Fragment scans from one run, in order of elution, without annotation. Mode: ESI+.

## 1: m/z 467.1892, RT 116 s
187.106 <1.97>
221.032 <2.12>
231.063 <1.74>
243.083 <22.22>
244.055 <2.57>
244.086 <13.37>
245.088 <3.82>
259.059 <2.04>
303.049 <100.00>
304.052 <14.07>
305.055 <2.98>
449.181 <2.19>
467.188 <45.04>

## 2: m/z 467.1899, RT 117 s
139.035 <3.05>
165.056 <3.23>
221.031 <1.98>
243.083 <28.10>
244.087 <24.21>
245.088 <6.14>
259.059 <5.95>
287.051 <3.30>
287.128 <3.18>
303.050 <100.00>
304.051 <14.14>
305.061 <3.80>
449.175 <3.16>
450.176 <2.68>
467.189 <51.90>

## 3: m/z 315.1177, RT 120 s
105.033 <30.37>
123.042 <6.86>
130.997 <4.59>
139.037 <4.27>
149.013 <4.21>
149.059 <100.00>
150.065 <10.91>
151.039 <4.38>
163.040 <9.29>
165.051 <19.02>
169.047 <13.67>
171.099 <17.77>
221.031 <5.62>

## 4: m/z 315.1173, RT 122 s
105.034 <31.69>
106.037 <3.92>
123.044 <4.77>
149.023 <5.22>
149.058 <100.00>
150.065 <8.84>
163.040 <8.89>
165.052 <8.29>
169.046 <11.10>
171.097 <7.33>
171.145 <4.52>

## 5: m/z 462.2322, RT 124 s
123.042 <4.87>
159.113 <4.60>
163.037 <3.23>
165.052 <3.46>
175.075 <5.04>
187.110 <2.71>
193.048 <15.27>
193.086 <4.12>
201.127 <2.85>
217.124 <3.60>
229.119 <4.67>
243.084 <18.18>
244.086 <4.29>
247.134 <9.57>
265.141 <8.47>
281.081 <3.60>
303.050 <100.00>
304.049 <12.18>

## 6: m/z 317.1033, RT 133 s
105.034 <41.31>
123.043 <9.50>
147.040 <10.74>
149.012 <8.21>
149.059 <100.00>
150.063 <12.99>
153.054 <5.45>
163.041 <10.06>
165.052 <19.06>
169.048 <17.09>
171.098 <4.44>
171.150 <6.13>
173.126 <5.45>
191.020 <4.50>
249.029 <4.44>

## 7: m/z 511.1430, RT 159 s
163.035 <2.81>
195.060 <2.78>
223.059 <100.00>
224.063 <10.46>
277.060 <4.58>
331.076 <3.53>
349.092 <4.54>
511.144 <15.55>

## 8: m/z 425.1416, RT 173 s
86.097 <5.97>
91.056 <6.81>
130.997 <8.01>
147.043 <17.20>
149.009 <6.60>
167.033 <7.79>
203.022 <14.11>
215.137 <5.69>
221.034 <22.61>
277.061 <17.20>
283.083 <5.55>
293.110 <6.81>
317.097 <5.55>
425.139 <100.00>

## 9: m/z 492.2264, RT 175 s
135.080 <1.98>
147.041 <5.99>
153.090 <2.09>
165.053 <5.04>
173.129 <2.11>
191.069 <2.63>
191.143 <13.00>
193.051 <2.00>
207.065 <3.14>
209.152 <10.31>
245.043 <1.96>
286.102 <2.22>
315.046 <2.84>
331.082 <100.00>
332.085 <17.55>
333.083 <3.79>
349.085 <3.14>
474.177 <2.26>

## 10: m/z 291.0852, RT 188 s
84.043 <6.21>
86.095 <16.28>
119.047 <10.16>
123.043 <50.68>
124.046 <7.38>
139.038 <100.00>
140.041 <7.64>
147.043 <27.93>
149.023 <8.64>
158.080 <20.28>
161.059 <10.94>
165.056 <10.07>
176.089 <13.59>
179.071 <5.99>
200.129 <7.73>
207.062 <7.77>
215.071 <20.94>
243.064 <8.64>

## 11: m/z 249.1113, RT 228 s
128.061 <40.99>
129.069 <67.92>
131.084 <40.48>
141.068 <40.77>
142.076 <30.52>
144.055 <43.46>
145.061 <26.83>
155.058 <25.51>
157.065 <46.36>
159.079 <100.00>
161.095 <25.34>
170.071 <51.81>
187.074 <45.73>
189.052 <23.57>
203.070 <61.72>
204.076 <60.55>
205.084 <26.32>
249.114 <50.44>

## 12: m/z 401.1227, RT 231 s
181.049 <27.27>
205.049 <7.94>
235.057 <9.25>
236.065 <7.37>
251.090 <100.00>
252.096 <13.83>
266.056 <9.86>
281.081 <6.14>
299.055 <11.11>
300.058 <5.13>
301.067 <6.82>
302.075 <6.19>
309.075 <11.15>
315.084 <40.84>
316.093 <7.05>
325.071 <13.16>
326.075 <12.49>
340.095 <10.72>

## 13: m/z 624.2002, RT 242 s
127.038 <2.05>
165.054 <5.51>
181.049 <4.78>
187.060 <1.94>
207.064 <2.94>
237.074 <2.87>
251.091 <24.50>
252.093 <3.35>
303.086 <1.78>
317.064 <5.48>
331.081 <3.12>
393.970 <1.75>
413.976 <1.60>
475.992 <2.09>
477.989 <3.76>
540.005 <9.77>
558.015 <3.49>
622.029 <100.00>

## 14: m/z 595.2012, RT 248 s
165.055 <6.20>
167.071 <4.99>
179.033 <4.73>
179.070 <9.91>
181.049 <25.49>
205.087 <5.23>
207.063 <8.87>
221.079 <4.19>
251.090 <15.34>
265.106 <100.00>
266.108 <13.84>
287.058 <4.10>
303.086 <8.48>
307.114 <5.69>
315.086 <4.39>
331.080 <12.94>
357.096 <6.30>
595.203 <5.07>

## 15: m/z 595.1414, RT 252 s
123.042 <3.33>
268.097 <10.52>
331.080 <4.55>
357.094 <9.66>
416.106 <3.45>
433.092 <100.00>
434.094 <33.91>
435.091 <5.48>

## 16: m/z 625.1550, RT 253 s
331.955 <1.25>
393.971 <2.11>
413.975 <1.24>
415.969 <1.39>
455.988 <2.13>
463.102 <69.09>
464.106 <19.42>
465.107 <3.36>
475.995 <2.18>
477.987 <3.70>
540.005 <9.89>
541.007 <1.31>
558.015 <3.60>
622.029 <100.00>
623.032 <19.14>
625.156 <2.25>

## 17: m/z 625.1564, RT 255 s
331.954 <1.46>
351.960 <1.07>
393.972 <2.59>
413.976 <1.91>
415.973 <1.62>
455.987 <2.50>
463.102 <16.63>
464.105 <4.29>
475.993 <2.33>
477.989 <4.46>
540.006 <12.10>
541.007 <1.49>
558.018 <4.21>
622.029 <100.00>
623.031 <19.09>

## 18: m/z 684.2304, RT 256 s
123.045 <8.25>
147.044 <31.35>
151.041 <7.15>
165.054 <70.17>
166.057 <11.10>
181.049 <15.22>
232.098 <9.46>
233.086 <4.91>
317.102 <100.00>
318.104 <16.86>
331.081 <28.86>
357.094 <6.00>
477.122 <7.46>
622.030 <12.67>

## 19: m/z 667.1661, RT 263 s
147.046 <9.03>
181.050 <9.38>
331.082 <13.87>
357.057 <12.02>
463.102 <100.00>
464.106 <35.11>
465.107 <7.65>
505.105 <5.29>
622.030 <58.45>
623.027 <5.98>
667.163 <5.64>

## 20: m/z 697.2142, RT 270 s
119.049 <6.74>
147.042 <100.00>
148.052 <9.56>
151.033 <6.04>
165.053 <11.74>
181.046 <9.42>
207.063 <6.60>
221.080 <21.36>
291.077 <7.45>
309.098 <5.55>
329.067 <12.44>
330.071 <7.59>
331.081 <6.11>
343.091 <5.83>
371.112 <7.45>
389.119 <8.15>
491.139 <5.69>

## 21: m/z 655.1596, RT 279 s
147.044 <100.00>
165.052 <6.87>
181.049 <7.30>
282.111 <25.73>
283.115 <6.50>
291.086 <9.54>
294.074 <10.34>
322.108 <13.95>
327.087 <8.10>
331.081 <13.16>
337.110 <6.80>
347.073 <28.99>
420.144 <9.18>
448.138 <29.94>
449.143 <7.95>
516.085 <6.94>
543.124 <18.29>
613.130 <6.65>

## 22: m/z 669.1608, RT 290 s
165.094 <4.78>
475.096 <7.75>
515.097 <13.50>
516.103 <5.57>
539.997 <5.51>
557.153 <7.14>
622.031 <100.00>
623.033 <11.44>
669.162 <57.86>

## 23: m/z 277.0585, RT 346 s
88.073 <5.52>
102.091 <4.72>
106.089 <7.10>
121.001 <3.93>
156.978 <4.42>
174.989 <5.87>
177.045 <4.03>
185.014 <5.52>
203.028 <4.47>
221.031 <7.10>
231.251 <4.42>
256.264 <16.50>
257.269 <13.57>
274.275 <52.25>
275.277 <100.00>

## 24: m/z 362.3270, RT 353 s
102.089 <6.52>
105.033 <9.91>
163.074 <10.97>
176.162 <9.86>
232.224 <4.59>
362.326 <100.00>

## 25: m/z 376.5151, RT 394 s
105.033 <23.14>
106.036 <3.31>
149.017 <2.69>
149.059 <100.00>
150.062 <9.17>

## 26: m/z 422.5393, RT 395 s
98.973 <15.77>
131.000 <100.00>
149.010 <60.06>
167.019 <34.77>
297.991 <13.62>
415.971 <16.13>

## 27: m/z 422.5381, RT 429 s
131.000 <60.50>
149.013 <100.00>
167.021 <42.21>
221.033 <15.39>
419.399 <18.66>

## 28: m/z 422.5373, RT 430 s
130.999 <100.00>
149.010 <65.33>
167.024 <42.33>
285.952 <16.60>
413.982 <23.40>

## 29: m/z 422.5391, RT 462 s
131.002 <100.00>
149.011 <61.82>
167.022 <35.21>
420.282 <15.54>

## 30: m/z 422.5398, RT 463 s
131.000 <100.00>
149.012 <98.54>
167.020 <46.66>
180.989 <19.75>
308.990 <20.25>
376.324 <21.24>
413.982 <20.74>

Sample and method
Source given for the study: food fermentation metagenome
Acquired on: maXis
Preparation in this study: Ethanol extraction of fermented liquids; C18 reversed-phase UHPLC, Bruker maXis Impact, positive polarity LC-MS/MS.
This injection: setting: beverage; method: C18 RP-UHPLC, positive mode, maXis Impact; extract: ethanol; food ontology: cabernet sauvignon, red; material: Wine_table_red
Project: GFOP - Food - Plate3 fermentedLQ
